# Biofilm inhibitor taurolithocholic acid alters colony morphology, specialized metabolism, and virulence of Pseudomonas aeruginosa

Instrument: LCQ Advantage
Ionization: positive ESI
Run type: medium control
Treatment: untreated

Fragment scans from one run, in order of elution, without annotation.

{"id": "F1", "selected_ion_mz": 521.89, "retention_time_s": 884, "productMz": [302.69, 323.72, 351.83, 357.73, 409.67, 487.98, 504.87, 509.76, 515.65, 519.75], "intensity": [274, 477, 245, 363, 523, 276, 231, 453, 1000, 318]}

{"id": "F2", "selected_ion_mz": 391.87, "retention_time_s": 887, "productMz": [148.86, 166.64, 260.26, 278.63], "intensity": [1000, 534, 302, 985]}

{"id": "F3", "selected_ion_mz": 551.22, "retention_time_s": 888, "productMz": [234.76, 256.52, 438.80, 491.77, 519.49, 523.08, 532.22, 534.10, 544.49, 551.03], "intensity": [339, 308, 271, 210, 133, 216, 358, 647, 338, 1000]}

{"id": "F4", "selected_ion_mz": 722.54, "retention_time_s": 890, "productMz": [264.76, 281.79, 308.81, 352.83, 591.21, 629.77, 632.69, 673.86, 686.91, 713.56], "intensity": [264, 243, 334, 318, 1000, 402, 299, 245, 324, 207]}

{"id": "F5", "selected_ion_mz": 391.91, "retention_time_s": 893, "productMz": [112.58, 148.91, 166.66, 259.58, 260.41, 278.66], "intensity": [67, 1000, 420, 75, 421, 861]}

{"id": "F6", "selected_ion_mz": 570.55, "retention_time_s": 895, "productMz": [209.83, 244.85, 328.87, 344.58, 353.24, 388.90, 392.76, 552.77, 560.38, 570.30], "intensity": [847, 482, 681, 583, 751, 430, 545, 452, 716, 1000]}

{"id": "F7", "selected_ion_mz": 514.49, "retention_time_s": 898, "productMz": [220.72, 244.82, 368.43, 417.88, 440.87, 449.40, 483.86, 486.92, 514.13, 514.84], "intensity": [519, 793, 591, 706, 531, 709, 1000, 514, 542, 859]}

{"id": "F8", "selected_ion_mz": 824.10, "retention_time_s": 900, "productMz": [398.24, 400.69, 456.22, 661.11, 666.06, 679.08, 681.11, 702.82, 803.22, 806.97], "intensity": [274, 1000, 370, 309, 212, 182, 230, 231, 280, 258]}

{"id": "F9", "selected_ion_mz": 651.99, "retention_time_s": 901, "productMz": [217.14, 254.13, 278.89, 287.83, 293.71, 473.03, 479.66, 491.71, 546.96, 620.49], "intensity": [417, 226, 274, 341, 1000, 282, 351, 188, 130, 369]}

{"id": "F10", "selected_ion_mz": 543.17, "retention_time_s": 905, "productMz": [354.73, 392.78, 415.47, 418.41, 445.34, 488.37, 511.24, 536.77, 537.80, 543.32], "intensity": [407, 375, 525, 365, 449, 334, 365, 1000, 332, 911]}

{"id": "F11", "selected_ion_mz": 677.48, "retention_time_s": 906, "productMz": [250.38, 283.95, 328.33, 528.44, 529.10, 637.98, 648.64, 662.21, 663.31, 668.56], "intensity": [870, 596, 515, 1000, 469, 959, 756, 658, 858, 477]}

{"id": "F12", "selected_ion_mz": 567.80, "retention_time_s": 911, "productMz": [233.71, 294.94, 341.86, 383.28, 393.98, 438.44, 481.90, 560.66, 562.57, 566.23], "intensity": [551, 476, 458, 408, 597, 458, 397, 387, 1000, 634]}

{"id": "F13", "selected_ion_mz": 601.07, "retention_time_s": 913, "productMz": [264.96, 269.89, 297.76, 316.14, 344.50, 412.47, 555.76, 580.05, 593.88, 601.28], "intensity": [413, 340, 748, 295, 424, 375, 433, 353, 264, 1000]}

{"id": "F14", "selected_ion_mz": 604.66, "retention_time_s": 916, "productMz": [220.21, 231.91, 285.45, 385.89, 407.19, 462.61, 472.58, 473.87, 596.50, 604.92], "intensity": [160, 137, 287, 131, 385, 452, 268, 1000, 204, 511]}

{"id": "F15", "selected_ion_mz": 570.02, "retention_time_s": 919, "productMz": [296.35, 359.85, 401.16, 413.36, 558.04, 559.72, 560.55, 562.88, 564.29, 570.00], "intensity": [602, 574, 506, 426, 1000, 671, 962, 641, 601, 469]}

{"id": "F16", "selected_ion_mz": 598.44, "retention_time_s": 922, "productMz": [257.05, 343.22, 418.12, 510.88, 541.73, 551.83, 598.10, 598.81], "intensity": [275, 225, 675, 37, 34, 436, 1000, 602]}

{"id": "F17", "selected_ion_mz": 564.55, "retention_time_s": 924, "productMz": [303.18, 328.49, 368.03, 391.79, 416.19, 418.68, 529.31, 547.05, 549.94, 562.99], "intensity": [247, 1000, 955, 850, 701, 399, 791, 228, 646, 760]}

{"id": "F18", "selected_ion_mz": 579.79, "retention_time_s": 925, "productMz": [250.20, 310.40, 370.35, 391.45, 407.54, 432.92, 557.90, 572.56, 573.84, 579.84], "intensity": [116, 171, 169, 156, 126, 95, 267, 1000, 294, 625]}

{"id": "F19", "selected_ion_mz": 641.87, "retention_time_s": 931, "productMz": [556.10, 598.86, 642.18], "intensity": [180, 716, 1000]}

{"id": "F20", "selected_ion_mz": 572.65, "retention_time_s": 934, "productMz": [204.71, 268.77, 330.56, 414.86, 497.16, 511.99, 522.17, 544.58, 561.62, 572.87], "intensity": [69, 214, 107, 62, 176, 81, 87, 78, 185, 1000]}

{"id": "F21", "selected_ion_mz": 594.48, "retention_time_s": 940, "productMz": [350.53, 364.98, 530.08, 556.61, 565.91, 594.38], "intensity": [208, 823, 706, 731, 93, 1000]}

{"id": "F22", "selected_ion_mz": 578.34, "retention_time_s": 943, "productMz": [199.07, 252.61, 278.85, 445.74, 460.81, 494.61, 503.07, 513.23, 548.85, 578.13], "intensity": [108, 463, 375, 114, 333, 152, 119, 306, 131, 1000]}

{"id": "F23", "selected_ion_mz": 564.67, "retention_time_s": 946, "productMz": [256.84, 410.56, 419.35, 463.59, 479.30, 488.98, 532.87, 537.73, 540.73, 564.59], "intensity": [358, 159, 119, 236, 220, 238, 117, 124, 68, 1000]}

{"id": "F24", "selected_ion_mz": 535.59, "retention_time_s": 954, "productMz": [262.78, 390.11, 403.98, 424.95, 428.59, 451.48, 503.72, 504.65], "intensity": [187, 226, 67, 137, 116, 1000, 109, 621]}

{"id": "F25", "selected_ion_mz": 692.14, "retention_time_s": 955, "productMz": [314.02, 377.43, 406.75, 466.73, 490.65, 516.88, 561.86, 670.42, 673.58, 692.36], "intensity": [235, 184, 252, 1000, 382, 132, 201, 201, 331, 807]}

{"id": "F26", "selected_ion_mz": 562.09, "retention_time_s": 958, "productMz": [252.75, 266.79, 299.19, 398.37, 417.39, 422.43, 424.64, 516.77, 556.66, 562.16], "intensity": [703, 503, 490, 594, 1000, 526, 292, 403, 334, 558]}

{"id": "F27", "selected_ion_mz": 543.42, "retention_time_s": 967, "productMz": [209.12, 226.56, 260.35, 280.53, 410.39, 463.00, 506.34, 517.14, 538.94, 543.02], "intensity": [249, 249, 205, 204, 383, 239, 232, 768, 300, 1000]}

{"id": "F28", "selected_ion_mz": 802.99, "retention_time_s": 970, "productMz": [410.98, 412.26, 439.69, 452.07, 577.38, 624.40, 653.96, 707.28, 738.04, 769.98], "intensity": [496, 525, 406, 497, 817, 649, 1000, 401, 482, 590]}

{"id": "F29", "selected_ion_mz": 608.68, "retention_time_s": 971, "productMz": [340.00, 368.75, 372.10, 441.11, 467.99, 527.27, 560.82, 567.20, 576.12, 595.05], "intensity": [117, 579, 191, 1000, 140, 261, 168, 179, 405, 152]}

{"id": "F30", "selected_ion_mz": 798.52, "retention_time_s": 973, "productMz": [238.54, 371.47, 656.23, 670.59, 713.24, 730.78, 753.34, 755.44, 776.90, 783.81], "intensity": [714, 524, 475, 405, 624, 1000, 441, 473, 757, 618]}
